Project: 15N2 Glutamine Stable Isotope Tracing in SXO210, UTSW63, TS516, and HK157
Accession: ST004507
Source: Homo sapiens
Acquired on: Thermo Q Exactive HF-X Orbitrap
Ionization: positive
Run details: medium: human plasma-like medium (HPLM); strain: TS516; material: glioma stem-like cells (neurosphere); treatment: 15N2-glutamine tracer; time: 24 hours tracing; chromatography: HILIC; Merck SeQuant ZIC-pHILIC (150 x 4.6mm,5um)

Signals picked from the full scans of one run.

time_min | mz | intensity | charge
10.12 | 122.056 | 6.6e4 | -
10.12 | 320.872 | 6.6e4 | -
10.12 | 250.891 | 3.9e4 | -
10.12 | 268.131 | 3.3e4 | -
10.12 | 240.093 | 3.0e4 | -
10.12 | 82.945 | 2.9e4 | -
10.14 | 88.050 | 1.6e5 | -
10.14 | 149.070 | 1.3e5 | -
10.14 | 131.046 | 9.9e4 | -
10.14 | 148.073 | 6.6e4 | -
10.14 | 147.076 | 6.1e4 | -
10.14 | 85.041 | 5.4e4 | -
10.14 | 445.026 | 5.1e4 | -
10.14 | 421.172 | 4.7e4 | -
10.14 | 122.088 | 3.7e4 | -
10.14 | 98.918 | 3.0e4 | -
10.14 | 96.927 | 2.9e4 | -
10.14 | 169.133 | 2.7e4 | -
10.16 | 78.955 | 3.1e5 | -
10.16 | 126.970 | 1.2e5 | -
10.16 | 96.921 | 9.8e4 | -
10.16 | 80.948 | 8.2e4 | -
10.16 | 444.029 | 5.2e4 | -
10.16 | 375.007 | 4.6e4 | -
10.16 | 157.080 | 2.3e4 | -
10.16 | 362.853 | 2.2e4 | -
10.16 | 266.114 | 2.2e4 | -
10.18 | 404.024 | 7.9e4 | -
10.18 | 322.908 | 6.8e4 | -
10.18 | 124.058 | 2.2e4 | -
10.20 | 304.898 | 7.6e4 | -
10.20 | 405.020 | 6.3e4 | -
10.20 | 90.074 | 4.1e4 | -
10.20 | 390.981 | 3.1e4 | -
10.20 | 406.018 | 2.8e4 | -
10.20 | 403.178 | 2.6e4 | -
10.20 | 118.088 | 2.3e4 | -
10.22 | 112.895 | 7.0e4 | -
10.22 | 426.005 | 2.7e4 | -
10.22 | 277.102 | 2.4e4 | -
